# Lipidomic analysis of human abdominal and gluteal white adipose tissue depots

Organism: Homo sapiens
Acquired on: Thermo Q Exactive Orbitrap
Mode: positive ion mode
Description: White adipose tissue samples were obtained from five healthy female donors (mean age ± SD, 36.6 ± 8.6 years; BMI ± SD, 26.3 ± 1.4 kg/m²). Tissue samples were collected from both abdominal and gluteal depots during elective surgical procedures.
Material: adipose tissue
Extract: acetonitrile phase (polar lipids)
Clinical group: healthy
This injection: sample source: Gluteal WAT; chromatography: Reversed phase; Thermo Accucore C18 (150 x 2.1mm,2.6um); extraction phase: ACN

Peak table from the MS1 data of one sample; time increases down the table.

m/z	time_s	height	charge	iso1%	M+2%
479.1071	1498	4.7e4	-	-	-
286.9078	1501	5.0e4	-	-	-
905.7619	1504	4.2e4	-	-	-
502.4115	1506	6.0e4	-	-	-
446.3484	1506	5.4e4	-	-	-
311.2951	1506	4.3e4	-	-	-
460.9253	1509	8.8e4	-	-	-
528.9134	1509	6.5e4	-	-	-
627.2374	1509	4.9e4	-	-	-
683.6024	1509	4.8e4	-	-	-
838.8396	1512	1.6e5	-	-	-
906.8275	1512	8.9e4	-	-	-
263.1647	1512	5.8e4	-	-	-
291.8719	1512	5.4e4	-	-	-
657.5871	1512	5.1e4	-	-	-
575.1260	1512	4.1e4	-	-	-
659.5151	1514	6.5e4	-	-	-
558.5103	1514	5.1e4	-	-	-
303.2899	1514	5.0e4	-	-	-
409.3728	1514	4.8e4	-	-	-
396.9078	1514	4.7e4	-	-	-
427.2462	1517	6.3e4	-	-	-
874.7879	1517	3.9e4	-	-	-
633.8067	1520	5.4e4	-	-	-
353.2307	1520	4.1e4	-	-	-
687.4435	1522	5.5e4	-	-	-
674.7752	1525	6.9e4	-	-	-
457.2759	1525	6.4e4	-	-	-
746.5640	1525	5.9e4	-	-	-
271.1157	1525	5.2e4	-	-	-
261.1489	1525	4.7e4	-	-	-
853.7312	1528	5.6e4	-	-	-
615.5800	1528	4.3e4	-	-	-
770.8524	1530	2.5e5	-	-	-
567.8934	1530	8.8e4	-	-	-
845.8013	1530	7.2e4	-	-	-
372.1669	1530	4.6e4	-	-	-
761.2214	1530	4.2e4	-	-	-
306.2432	1533	6.3e4	-	-	-
767.7852	1533	5.4e4	-	-	-
719.8554	1536	1.4e5	-	-	-
974.8155	1536	6.1e4	-	-	-
585.4780	1536	5.6e4	-	-	-
326.3424	1536	5.0e4	-	-	-
577.5201	1536	4.9e4	-	-	-
267.2323	1538	4.8e4	-	-	-
675.4161	1538	4.7e4	-	-	-
417.3016	1538	4.4e4	-	-	-
518.3706	1538	4.4e4	-	-	-
830.8080	1541	5.7e4	-	-	-
833.2425	1541	4.6e4	-	-	-
383.3163	1541	4.6e4	-	-	-
264.9288	1541	4.0e4	-	-	-
369.4293	1544	4.7e4	-	-	-
657.5870	1549	6.8e4	-	-	-
794.7249	1552	6.3e4	-	-	-
391.3418	1552	4.7e4	-	-	-
357.2042	1552	4.5e4	-	-	-
351.2532	1552	4.5e4	-	-	-
288.9558	1554	5.9e4	-	-	-
329.1599	1554	5.1e4	-	-	-
432.9193	1557	6.5e4	-	-	-
450.8966	1557	5.5e4	-	-	-
476.3311	1557	4.7e4	-	-	-
863.7544	1557	4.5e4	-	-	-
460.2934	1557	4.5e4	-	-	-
886.7685	1560	6.7e4	-	-	-
303.1584	1560	5.8e4	-	-	-
408.9182	1562	5.6e4	-	-	-
436.8590	1562	5.1e4	-	-	-
420.9690	1567	6.5e4	-	-	-
556.9442	1567	6.3e4	-	-	-
542.9290	1567	6.0e4	-	-	-
312.2533	1567	5.3e4	-	-	-
907.7815	1567	5.0e4	-	-	-
344.2994	1567	4.6e4	-	-	-
516.3914	1570	5.3e4	-	-	-
396.9079	1570	5.2e4	-	-	-
328.2571	1570	5.1e4	-	-	-
683.6028	1570	4.7e4	-	-	-
908.7924	1570	4.7e4	-	-	-
311.2952	1573	4.9e4	-	-	-
481.2851	1575	5.9e4	-	-	-
409.3728	1575	5.4e4	-	-	-
833.2425	1578	6.3e4	-	-	-
820.7797	1578	5.8e4	-	-	-
464.9125	1578	5.5e4	-	-	-
740.7662	1578	4.8e4	-	-	-
557.8648	1581	5.8e4	-	-	-
613.1843	1581	5.5e4	-	-	-
266.1740	1581	4.8e4	-	-	-
696.5785	1581	4.3e4	-	-	-
406.9537	1583	6.5e4	-	-	-
363.1721	1583	5.3e4	-	-	-
305.1729	1583	5.0e4	-	-	-
267.1211	1583	4.4e4	-	-	-
830.8087	1586	4.7e4	-	-	-
855.8307	1589	4.5e4	-	-	-
325.2376	1589	4.4e4	-	-	-
460.2936	1591	5.1e4	-	-	-
416.3745	1594	5.2e4	-	-	-
296.2308	1597	4.9e4	-	-	-
456.3179	1597	4.2e4	-	-	-
852.7313	1599	6.5e4	-	-	-
774.2750	1602	5.8e4	-	-	-
357.2043	1602	5.6e4	-	-	-
907.7803	1602	5.5e4	-	-	-
358.1511	1602	5.4e4	-	-	-
714.4710	1602	5.0e4	-	-	-
518.4338	1602	5.0e4	-	-	-
413.2385	1605	4.4e4	-	-	-
271.1158	1607	5.3e4	-	-	-
446.3483	1607	4.9e4	-	-	-
341.2328	1610	6.9e4	-	-	-
761.2219	1610	5.5e4	-	-	-
311.2952	1610	5.2e4	-	-	-
429.1225	1613	4.9e4	-	-	-
687.4435	1615	6.1e4	-	-	-
454.8664	1615	4.4e4	-	-	-
879.8212	1618	5.2e4	-	-	-
874.7872	1618	5.2e4	-	-	-
549.5084	1621	2.6e5	1	23	-
347.3161	1621	5.7e4	-	-	-
332.9999	1621	5.1e4	-	-	-
532.3859	1621	4.9e4	-	-	-
402.3585	1623	5.2e4	-	-	-
307.2261	1623	4.1e4	-	-	-
577.5201	1626	5.7e4	-	-	-
553.1987	1626	4.5e4	-	-	-
257.1905	1629	1.3e5	-	-	-
252.0507	1629	9.8e4	-	-	-
359.8595	1629	8.5e4	-	-	-
894.8114	1629	6.5e4	-	-	-
660.2923	1629	5.0e4	-	-	-
855.7440	1629	4.8e4	-	-	-
356.2893	1629	4.8e4	-	-	-
315.1791	1629	4.6e4	-	-	-
550.2189	1631	9.6e4	-	-	-
409.3733	1631	5.8e4	-	-	-
476.3302	1631	5.6e4	-	-	-
464.9125	1631	4.4e4	-	-	-
268.1994	1634	1.0e5	-	-	-
301.9009	1634	1.0e5	-	-	-
291.8720	1634	7.2e4	-	-	-
593.5995	1634	6.4e4	-	-	-
298.2462	1634	5.8e4	-	-	-
415.1066	1634	5.8e4	-	-	-
683.6030	1634	5.1e4	-	-	-
461.3655	1634	4.9e4	-	-	-
648.4639	1636	9.1e4	-	-	-
417.8183	1636	5.7e4	-	-	-
305.1730	1636	5.6e4	-	-	-
338.3424	1636	5.1e4	-	-	-
400.8283	1639	1.5e5	-	-	-
497.8320	1639	8.7e4	-	-	-
299.2222	1639	6.8e4	-	-	-
566.5713	1639	6.4e4	-	-	-
304.2488	1639	6.0e4	-	-	-
267.2325	1639	5.5e4	-	-	-
548.3476	1642	5.2e4	-	-	-
528.7717	1642	4.5e4	-	-	-
429.8443	1644	9.8e4	-	-	-
699.5975	1644	7.2e4	-	-	-
356.3892	1644	5.6e4	-	-	-
420.3198	1647	1.7e5	-	-	-
701.2561	1647	6.4e4	-	-	-
307.1904	1647	5.9e4	-	-	-
855.7424	1647	5.6e4	-	-	-
389.2692	1647	5.5e4	-	-	-
376.2702	1650	1.2e5	-	-	-
282.2797	1650	7.8e4	-	-	-
432.3328	1650	7.4e4	-	-	-
601.4723	1650	7.0e4	-	-	-
329.1597	1650	6.1e4	-	-	-
269.1370	1650	4.9e4	-	-	-
329.3613	1652	5.5e4	-	-	-
256.8214	1652	5.3e4	-	-	-
810.7186	1652	4.9e4	-	-	-
399.3479	1652	4.8e4	-	-	-
820.7788	1655	6.3e4	-	-	-
266.8501	1655	5.9e4	-	-	-
454.8665	1655	5.4e4	-	-	-
516.3910	1655	5.1e4	-	-	-
767.7854	1655	5.1e4	-	-	-
905.7628	1655	4.8e4	-	-	-
433.3322	1658	1.3e5	-	-	-
319.2849	1658	1.1e5	-	-	-
698.5942	1658	7.3e4	-	-	-
391.3418	1658	5.9e4	-	-	-
726.6251	1658	5.0e4	-	-	-
427.8474	1660	1.5e5	-	-	-
402.8253	1660	1.4e5	-	-	-
392.7962	1660	6.8e4	-	-	-
311.1273	1660	6.6e4	-	-	-
518.3703	1660	5.5e4	-	-	-
402.3584	1660	5.0e4	-	-	-
311.2950	1660	4.9e4	-	-	-
332.8404	1663	6.7e4	-	-	-
846.4862	1663	6.6e4	-	-	-
696.5784	1663	5.8e4	-	-	-
553.7935	1663	5.6e4	-	-	-
414.8508	1663	5.5e4	-	-	-
317.3055	1663	5.3e4	-	-	-
460.2933	1663	5.0e4	-	-	-
325.2929	1666	6.9e4	-	-	-
276.8789	1668	6.6e4	-	-	-
325.2005	1668	6.2e4	-	-	-
333.3352	1668	5.8e4	-	-	-
427.2460	1668	5.3e4	-	-	-
879.8216	1668	5.2e4	-	-	-
487.8030	1668	5.0e4	-	-	-
277.1288	1671	1.6e5	-	-	-
259.1910	1671	1.5e5	-	-	-
470.8129	1671	1.3e5	-	-	-
341.0942	1671	6.8e4	-	-	-
285.1315	1671	5.2e4	-	-	-
409.3731	1671	5.0e4	-	-	-
313.2742	1674	3.8e5	-	-	-
546.9158	1674	5.5e4	-	-	-
493.1230	1674	5.2e4	-	-	-
480.3696	1674	5.2e4	-	-	-
293.8691	1674	5.0e4	-	-	-
419.8153	1676	5.6e4	-	-	-
267.2324	1676	5.2e4	-	-	-
338.3423	1676	5.0e4	-	-	-
502.4112	1679	5.9e4	-	-	-
309.2277	1682	1.8e5	-	-	-
336.3113	1682	1.1e5	-	-	-
295.2125	1682	7.3e4	-	-	-
351.2529	1682	5.0e4	-	-	-
272.2225	1682	4.9e4	-	-	-
614.5734	1682	4.6e4	-	-	-
285.2430	1684	1.0e5	-	-	-
659.5145	1684	5.8e4	-	-	-
820.7401	1684	5.6e4	-	-	-
803.5444	1684	5.3e4	-	-	-
810.7186	1684	5.2e4	-	-	-
370.1292	1687	1.7e5	-	-	-
264.8530	1687	5.5e4	-	-	-
714.4708	1687	5.3e4	-	-	-
324.2176	1687	5.3e4	-	-	-
532.3856	1687	4.7e4	-	-	-
646.3812	1689	3.2e5	-	-	-
657.5869	1689	6.1e4	-	-	-
531.4092	1689	6.1e4	-	-	-
303.2900	1689	5.9e4	-	-	-
325.2375	1689	5.4e4	-	-	-
710.6302	1689	5.3e4	-	-	-
252.9977	1692	2.0e5	-	-	-
555.7910	1692	6.4e4	-	-	-
298.2024	1692	4.9e4	-	-	-
296.2307	1692	4.5e4	-	-	-
865.7699	1695	2.0e5	-	-	-
908.7914	1695	6.8e4	-	-	-
853.7307	1695	5.4e4	-	-	-
481.2852	1695	4.8e4	-	-	-
459.3031	1697	8.2e4	-	-	-
285.2986	1697	8.1e4	-	-	-
411.1729	1700	1.4e5	-	-	-
647.3849	1700	1.2e5	-	-	-
554.4634	1700	8.6e4	-	-	-
311.2949	1700	5.4e4	-	-	-
460.7836	1700	5.1e4	-	-	-
774.2744	1700	5.1e4	-	-	-
253.1433	1700	4.8e4	-	-	-
357.2044	1703	4.7e4	-	-	-
304.2488	1703	4.5e4	-	-	-
286.9588	1705	2.9e5	-	-	-
280.1630	1705	2.5e5	-	-	-
600.4690	1705	1.8e5	-	-	-
551.5044	1705	1.2e5	-	-	-
557.8644	1705	5.4e4	-	-	-
559.5175	1705	5.2e4	-	-	-
267.1209	1705	5.0e4	-	-	-
454.8661	1705	4.8e4	-	-	-
329.3613	1705	4.4e4	-	-	-
436.8594	1705	4.4e4	-	-	-
284.9618	1708	3.1e5	-	-	-
334.8374	1708	7.2e4	-	-	-
627.2378	1708	6.6e4	-	-	-
261.1492	1708	6.0e4	-	-	-
281.2116	1708	6.0e4	-	-	-
480.3692	1708	5.7e4	-	-	-
577.5201	1708	5.2e4	-	-	-
907.7794	1708	4.9e4	-	-	-
538.8008	1711	1.2e5	-	-	-
263.0820	1711	8.7e4	-	-	-
404.3015	1711	8.4e4	-	-	-
336.2387	1711	6.2e4	-	-	-
332.9996	1711	4.7e4	-	-	-
330.2644	1713	7.5e4	-	-	-
808.7519	1713	5.1e4	-	-	-
363.2534	1716	1.2e5	-	-	-
536.8036	1721	1.2e5	-	-	-
279.1806	1721	8.9e4	-	-	-
879.7479	1721	7.4e4	-	-	-
894.8102	1721	6.4e4	-	-	-
558.5107	1721	6.3e4	-	-	-
852.7305	1721	6.1e4	-	-	-
456.3175	1721	5.8e4	-	-	-
389.2691	1721	5.7e4	-	-	-
714.4699	1721	5.2e4	-	-	-
252.2042	1721	4.8e4	-	-	-
315.1789	1721	4.7e4	-	-	-
710.6300	1721	4.7e4	-	-	-
256.2640	1724	1.6e5	-	-	-
571.4617	1724	1.1e5	-	-	-
557.4462	1724	8.6e4	-	-	-
475.4157	1724	8.2e4	-	-	-
305.1730	1724	5.7e4	-	-	-
876.7370	1724	5.6e4	-	-	-
518.3703	1724	5.4e4	-	-	-
330.0090	1726	1.3e5	-	-	-
409.3729	1726	6.3e4	-	-	-
476.3304	1726	5.8e4	-	-	-
468.8160	1729	1.3e5	-	-	-
367.2467	1729	6.2e4	-	-	-
329.1599	1729	5.9e4	-	-	-
275.2587	1732	1.7e5	-	-	-
495.8350	1732	1.3e5	-	-	-
401.2183	1732	1.2e5	-	-	-
265.2168	1734	1.1e5	-	-	-
303.2900	1734	5.5e4	-	-	-
351.2527	1734	5.2e4	-	-	-
314.1474	1737	2.3e5	-	-	-
274.8818	1737	1.0e5	-	-	-
624.9316	1737	6.2e4	-	-	-
312.2535	1737	5.2e4	-	-	-
683.6031	1737	5.1e4	-	-	-
565.8198	1740	7.6e4	-	-	-
304.2489	1740	6.5e4	-	-	-
457.2759	1740	6.2e4	-	-	-
357.2042	1740	5.6e4	-	-	-
289.2743	1742	1.1e5	-	-	-
627.2379	1742	5.1e4	-	-	-
516.3917	1742	5.1e4	-	-	-
416.3547	1745	9.1e4	-	-	-
613.5610	1745	6.7e4	-	-	-
601.4722	1745	6.2e4	-	-	-
537.3961	1745	5.9e4	-	-	-
448.2810	1745	5.5e4	-	-	-
363.1721	1748	6.4e4	-	-	-
852.7308	1748	5.7e4	-	-	-
835.7718	1748	5.1e4	-	-	-
407.2796	1748	4.9e4	-	-	-
308.2801	1750	1.1e5	-	-	-
383.3163	1750	5.8e4	-	-	-
313.0978	1753	1.0e5	-	-	-
726.6250	1756	5.3e4	-	-	-
460.2934	1756	4.9e4	-	-	-
592.5425	1758	9.1e4	-	-	-
298.2462	1758	5.9e4	-	-	-
876.7387	1758	5.7e4	-	-	-
610.9168	1758	5.6e4	-	-	-
341.2685	1758	4.9e4	-	-	-
270.2797	1761	1.6e5	-	-	-
371.1019	1761	9.1e4	-	-	-
448.3513	1761	8.6e4	-	-	-
619.3532	1761	8.6e4	-	-	-
450.3586	1761	7.6e4	-	-	-
687.2031	1761	7.5e4	-	-	-
269.1749	1761	7.4e4	-	-	-
604.7912	1764	1.3e5	-	-	-
253.1805	1764	1.1e5	-	-	-
537.1676	1764	8.0e4	-	-	-
905.7611	1764	5.7e4	-	-	-
422.3272	1766	1.3e5	-	-	-
453.3989	1766	8.0e4	-	-	-
356.2892	1766	5.9e4	-	-	-
419.2479	1769	2.7e5	-	-	-
391.3418	1769	6.2e4	-	-	-
701.7953	1769	5.9e4	-	-	-
532.9002	1769	5.8e4	-	-	-
761.8248	1769	5.4e4	-	-	-
326.3424	1772	6.7e4	-	-	-
550.5116	1772	6.0e4	-	-	-
414.8507	1774	6.1e4	-	-	-
552.1982	1777	9.3e4	-	-	-
493.1229	1777	6.9e4	-	-	-
761.2223	1777	6.5e4	-	-	-
304.2489	1777	5.8e4	-	-	-
601.4722	1777	5.8e4	-	-	-
502.4116	1777	5.7e4	-	-	-
408.9174	1777	5.0e4	-	-	-
269.1369	1780	7.0e4	-	-	-
325.2377	1780	6.1e4	-	-	-
670.5630	1780	6.0e4	-	-	-
456.3179	1780	5.9e4	-	-	-
405.2646	1780	5.2e4	-	-	-
369.8885	1782	1.9e5	-	-	-
388.3431	1782	1.1e5	-	-	-
288.9558	1782	9.4e4	-	-	-
427.2462	1782	6.6e4	-	-	-
329.3612	1782	5.9e4	-	-	-
803.5441	1782	5.1e4	-	-	-
385.1788	1785	6.2e4	-	-	-
331.2248	1785	6.2e4	-	-	-
577.5200	1785	5.9e4	-	-	-
344.8664	1787	1.7e5	-	-	-
674.7757	1787	1.0e5	-	-	-
